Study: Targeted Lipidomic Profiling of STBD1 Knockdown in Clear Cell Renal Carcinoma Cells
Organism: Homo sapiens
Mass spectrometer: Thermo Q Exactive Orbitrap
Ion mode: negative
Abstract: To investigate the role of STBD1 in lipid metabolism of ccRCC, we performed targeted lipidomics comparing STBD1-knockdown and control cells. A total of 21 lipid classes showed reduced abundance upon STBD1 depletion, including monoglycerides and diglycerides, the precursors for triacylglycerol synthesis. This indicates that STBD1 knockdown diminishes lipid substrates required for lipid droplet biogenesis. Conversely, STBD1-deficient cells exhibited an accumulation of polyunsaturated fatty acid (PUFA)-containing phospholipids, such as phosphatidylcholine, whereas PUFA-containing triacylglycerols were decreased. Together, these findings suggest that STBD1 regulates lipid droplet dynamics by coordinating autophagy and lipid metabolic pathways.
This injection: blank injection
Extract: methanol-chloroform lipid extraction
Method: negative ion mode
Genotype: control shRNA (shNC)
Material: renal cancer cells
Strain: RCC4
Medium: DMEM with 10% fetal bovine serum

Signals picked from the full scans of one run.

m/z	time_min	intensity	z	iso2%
704.8150	20.49	1.0e5	-	-
371.9012	20.49	8.6e4	-	-
248.9837	20.49	8.5e4	-	-
225.8970	20.49	8.5e4	-	-
537.9014	20.49	7.2e4	-	-
711.8384	20.49	6.9e4	-	-
376.9036	20.49	6.9e4	-	-
605.8895	20.49	6.9e4	-	-
469.9133	20.49	6.3e4	-	-
908.7774	20.49	5.7e4	-	-
852.8207	20.49	5.6e4	-	-
241.9462	20.49	5.5e4	-	-
840.7901	20.49	5.4e4	-	-
204.9400	20.49	5.2e4	-	-
571.8691	20.49	4.7e4	-	-
387.1148	20.49	4.4e4	-	-
910.7751	20.49	3.7e4	-	-
227.8940	20.49	3.6e4	-	-
453.9409	20.49	3.4e4	-	-
842.7875	20.49	3.3e4	-	-
731.8331	20.49	2.9e4	-	-
248.9518	20.49	1.6e4	-	-
1200.7860	20.51	1.1e5	-	-
402.8851	20.51	1.0e5	-	-
211.8267	20.51	9.7e4	-	-
575.8638	20.51	8.7e4	-	-
1012.7965	20.51	8.4e4	-	-
779.8262	20.51	6.9e4	-	-
673.8756	20.51	6.4e4	-	-
1122.7681	20.51	6.0e4	-	-
643.8509	20.51	5.6e4	-	-
341.1091	20.51	5.5e4	-	-
847.8133	20.51	5.3e4	-	-
1080.7824	20.51	5.0e4	-	-
866.7915	20.51	5.0e4	-	-
566.9015	20.51	4.9e4	-	-
639.8568	20.51	4.6e4	-	-
526.8551	20.51	4.5e4	-	-
332.9224	20.51	4.4e4	-	-
404.8821	20.51	3.7e4	-	-
834.8412	20.51	3.4e4	-	-
206.9421	20.51	3.4e4	-	-
233.9303	20.51	3.3e4	-	-
430.9259	20.51	3.2e4	-	-
203.9407	20.51	3.1e4	-	-
976.7656	20.51	2.9e4	-	-
247.9828	20.51	2.9e4	-	-
222.9694	20.51	2.7e4	-	-
756.8258	20.51	2.6e4	-	-
775.8316	20.51	2.2e4	-	-
200.7332	20.51	2.1e4	-	-
986.7945	20.54	1.1e5	1	37
944.8096	20.54	9.7e4	1	-
337.9064	20.54	8.8e4	-	-
830.8363	20.54	8.8e4	-	-
626.8748	20.54	7.9e4	-	-
741.8619	20.54	7.0e4	-	-
400.9095	20.54	7.0e4	-	-
694.8622	20.54	6.2e4	-	-
1216.7578	20.54	5.5e4	-	-
396.8912	20.54	5.4e4	-	-
730.8198	20.54	4.8e4	-	-
868.8361	20.54	4.6e4	-	-
966.8081	20.54	4.6e4	-	-
685.8655	20.54	4.1e4	-	-
1190.7534	20.54	3.9e4	-	-
863.8235	20.54	3.8e4	-	-
770.8644	20.54	3.8e4	-	-
766.8553	20.54	3.7e4	-	-
838.8513	20.54	3.1e4	-	-
956.7799	20.54	3.0e4	-	-
824.8099	20.54	2.7e4	-	-
892.8009	20.54	2.6e4	-	-
1058.7917	20.54	2.6e4	-	-
387.2391	20.54	2.5e4	-	-
698.8685	20.54	2.5e4	-	-
894.8420	20.57	1.1e5	-	-
650.8688	20.57	1.1e5	-	-
758.8670	20.57	9.4e4	-	-
786.8439	20.57	8.5e4	-	-
718.8557	20.57	8.1e4	1	29
787.8463	20.57	8.0e4	1	48
855.8351	20.57	7.7e4	-	-
784.8306	20.57	7.2e4	-	-
991.8074	20.57	6.6e4	-	-
962.8300	20.57	6.5e4	-	-
1268.7720	20.57	6.4e4	-	-
821.8411	20.57	6.3e4	-	-
1054.7816	20.57	6.1e4	-	-
923.8215	20.57	6.0e4	-	-
854.8310	20.57	5.4e4	-	-
753.8535	20.57	5.1e4	-	-
922.8185	20.57	4.7e4	-	-
889.8284	20.57	4.2e4	-	-
902.8308	20.57	4.1e4	-	-
936.8236	20.57	3.9e4	-	-
800.8481	20.57	3.8e4	-	-
634.8892	20.57	3.7e4	-	-
1025.8023	20.57	3.7e4	-	-
1336.7619	20.57	3.6e4	-	-
702.8770	20.57	3.5e4	-	-
707.8437	20.57	3.3e4	-	-
498.9138	20.57	3.3e4	-	-
931.8117	20.57	3.0e4	-	-
755.8584	20.57	2.8e4	-	-
725.3753	20.57	2.7e4	-	-
826.8554	20.59	1.0e5	-	-
690.8798	20.59	6.9e4	-	-
795.8372	20.59	5.7e4	-	-
1030.8193	20.59	4.7e4	-	-
823.8452	20.59	3.6e4	-	-
793.3612	20.59	3.5e4	-	-
1033.7932	20.59	3.1e4	-	-
759.3692	20.59	3.1e4	-	-
965.8058	20.59	3.1e4	-	-
203.0598	20.59	2.4e4	-	-
829.8322	20.62	5.8e4	-	-
761.8439	20.62	3.7e4	-	-
1274.7322	20.62	3.6e4	-	-
693.8556	20.62	3.3e4	-	-
727.8493	20.62	3.2e4	-	-
898.8217	20.62	2.7e4	-	-
720.8012	20.62	2.6e4	-	-
924.7629	20.62	2.4e4	-	-
362.8760	20.62	1.9e4	-	-
458.8792	20.65	1.2e5	-	-
322.9047	20.65	1.1e5	-	-
1002.7766	20.65	9.7e4	1	-
254.9169	20.65	9.5e4	-	-
1070.7654	20.65	7.0e4	-	-
872.7599	20.65	4.0e4	-	-
1206.7401	20.65	3.5e4	-	-
1138.7520	20.65	3.4e4	-	-
992.7516	20.65	3.0e4	-	-
668.7989	20.65	2.8e4	-	-
584.8263	20.65	2.7e4	-	-
776.8168	20.65	2.5e4	-	-
814.7908	20.65	2.5e4	-	-
996.7647	20.65	2.3e4	-	-
826.8211	20.65	1.8e4	-	-
243.1239	20.65	1.6e4	-	-
926.7597	20.65	1.4e4	-	-
717.7951	20.65	1.4e4	-	-
1128.7275	20.65	1.4e4	-	-
735.8402	20.65	1.3e4	-	-
390.8918	20.68	9.6e4	-	-
238.8917	20.68	4.0e4	-	-
882.7767	20.68	3.3e4	-	-
600.8125	20.68	3.0e4	-	-
788.7880	20.68	2.9e4	-	-
652.8138	20.68	2.8e4	-	-
928.7739	20.68	2.7e4	-	-
396.8483	20.68	2.7e4	-	-
792.8007	20.68	2.4e4	-	-
940.7470	20.68	2.3e4	-	-
239.9030	20.68	2.2e4	-	-
516.8387	20.68	2.1e4	-	-
1086.7372	20.68	2.1e4	-	-
752.8199	20.68	2.1e4	-	-
912.7919	20.68	1.9e4	-	-
732.8299	20.68	1.0e4	-	-
736.7856	20.70	2.7e4	-	-
746.8040	20.70	2.5e4	-	-
260.8738	20.70	2.3e4	-	-
844.8064	20.70	2.3e4	-	-
724.8170	20.70	2.1e4	-	-
666.8423	20.70	2.1e4	-	-
328.8613	20.70	1.7e4	-	-
684.8339	20.70	1.7e4	-	-
588.8384	20.70	1.6e4	-	-
542.8416	20.70	1.5e4	-	-
312.8760	20.70	1.1e4	-	-
804.7732	20.73	2.7e4	-	-
532.8236	20.73	2.5e4	-	-
678.8164	20.73	2.4e4	-	-
226.9625	20.73	2.1e4	-	-
860.7867	20.73	2.1e4	-	-
656.8279	20.73	2.1e4	-	-
380.8634	20.73	1.4e4	-	-
520.8503	20.73	1.3e4	-	-
828.8323	20.73	1.3e4	-	-
785.7822	20.73	1.3e4	-	-
622.7929	20.73	1.2e4	-	-
870.8060	20.73	1.1e4	-	-
225.0771	20.73	1.0e4	-	-
581.8209	20.73	1.0e4	-	-
616.8468	20.76	2.2e4	-	-
452.8631	20.76	1.1e4	-	-
692.8564	20.78	1.1e4	-	-
266.7413	20.78	1.1e4	-	-
526.8774	20.93	1.4e4	-	-
1465.9702	22.20	1.0e4	-	-
702.8116	22.26	1.0e4	-	-
604.8131	22.28	1.1e4	-	-
241.1083	22.43	1.1e4	-	-
432.8659	22.52	1.1e4	-	-
1465.9703	22.64	1.1e4	-	-
211.0614	22.85	1.0e4	-	-
515.8971	23.27	1.1e4	1	-
516.8479	23.75	1.2e4	-	-
